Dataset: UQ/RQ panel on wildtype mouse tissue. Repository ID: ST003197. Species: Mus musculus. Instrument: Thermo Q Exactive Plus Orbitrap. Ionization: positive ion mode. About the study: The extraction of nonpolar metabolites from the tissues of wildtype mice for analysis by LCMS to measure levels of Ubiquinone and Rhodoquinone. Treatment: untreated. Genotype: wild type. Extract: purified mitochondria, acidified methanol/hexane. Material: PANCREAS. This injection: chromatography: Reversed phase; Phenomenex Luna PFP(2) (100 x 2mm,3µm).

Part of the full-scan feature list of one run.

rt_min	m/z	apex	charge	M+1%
9.72	950.557	5.0e4	-	-
9.72	619.309	4.7e4	-	-
9.72	632.772	4.5e4	-	-
9.72	863.970	4.1e4	-	-
9.72	811.469	3.8e4	-	-
9.72	631.777	3.8e4	-	-
9.72	878.509	3.5e4	-	-
9.72	886.758	3.4e4	-	-
9.72	902.433	3.4e4	-	-
9.72	825.941	3.3e4	-	-
9.72	798.439	3.1e4	-	-
9.72	913.462	3.0e4	-	-
9.72	915.942	2.5e4	-	-
9.72	730.222	2.3e4	-	-
9.72	963.578	6.7e4	-	-
9.72	817.445	5.9e4	-	-
9.72	958.378	5.2e4	-	-
9.72	997.375	5.0e4	-	-
9.72	965.367	4.5e4	-	-
9.72	814.507	4.2e4	-	-
9.72	812.640	3.7e4	-	-
9.72	976.389	3.7e4	-	-
9.72	772.987	3.3e4	-	-
9.72	906.436	3.2e4	-	-
9.72	719.541	2.6e4	-	-
9.73	954.364	7.8e4	-	-
9.73	928.376	6.6e4	-	-
9.73	797.447	5.9e4	-	-
9.73	771.972	5.8e4	-	-
9.73	978.369	4.9e4	-	-
9.73	963.357	4.6e4	-	-
9.73	813.454	4.5e4	-	-
9.73	995.368	4.0e4	-	-
9.73	947.382	3.9e4	-	-
9.73	974.396	3.7e4	-	-
9.73	939.393	3.6e4	-	-
9.73	937.540	3.6e4	-	-
9.73	621.746	3.5e4	-	-
9.73	895.919	3.5e4	-	-
9.73	835.626	3.3e4	-	-
9.73	678.471	3.2e4	-	-
9.73	953.385	5.4e4	-	-
9.73	696.510	5.2e4	-	-
9.73	909.413	5.1e4	2	89
9.73	957.386	4.6e4	-	-
9.73	930.402	3.8e4	-	-
9.73	993.396	3.8e4	-	-
9.73	910.935	3.4e4	-	-
9.73	842.663	3.2e4	-	-
9.73	815.976	2.9e4	-	-
9.73	972.360	8.0e4	1	60
9.73	931.459	7.8e4	-	-
9.73	935.415	6.6e4	-	-
9.73	813.932	6.2e4	-	-
9.73	979.364	6.1e4	-	-
9.73	824.952	5.5e4	-	-
9.73	956.359	4.9e4	-	-
9.73	964.557	4.7e4	-	-
9.73	930.926	4.3e4	-	-
9.73	964.396	4.0e4	-	-
9.73	929.928	3.9e4	-	-
9.73	888.427	2.9e4	-	-
9.73	960.907	2.6e4	-	-
9.73	996.377	5.9e4	-	-
9.73	836.956	5.8e4	-	-
9.73	900.471	5.8e4	-	-
9.73	703.546	5.7e4	-	-
9.73	986.362	5.6e4	-	-
9.73	967.390	5.6e4	1	87
9.73	732.545	5.4e4	-	-
9.73	812.940	5.2e4	-	-
9.73	973.393	4.8e4	-	-
9.73	988.362	4.4e4	1	78
9.73	826.965	4.3e4	-	-
9.73	913.446	4.2e4	-	-
9.73	921.936	3.9e4	-	-
9.73	912.448	3.5e4	-	-
9.73	932.920	3.4e4	-	-
9.73	814.959	3.2e4	-	-
9.73	731.583	3.2e4	-	-
9.73	877.962	3.1e4	-	-
9.74	833.959	7.2e4	-	-
9.74	800.434	6.8e4	-	-
9.74	842.456	6.4e4	-	-
9.74	853.945	6.2e4	2	150
9.74	811.964	5.4e4	-	-
9.74	907.424	4.6e4	-	-
9.74	922.937	4.5e4	-	-
9.74	913.919	4.5e4	-	-
9.74	908.904	4.4e4	-	-
9.74	815.418	4.2e4	-	-
9.74	901.932	4.2e4	-	-
9.74	781.441	4.1e4	-	-
9.74	940.421	4.0e4	-	-
9.74	965.394	3.9e4	-	-
9.74	928.944	3.6e4	-	-
9.74	889.963	3.5e4	-	-
9.74	887.949	3.4e4	-	-
9.74	959.919	3.3e4	-	-
9.74	790.021	3.2e4	-	-
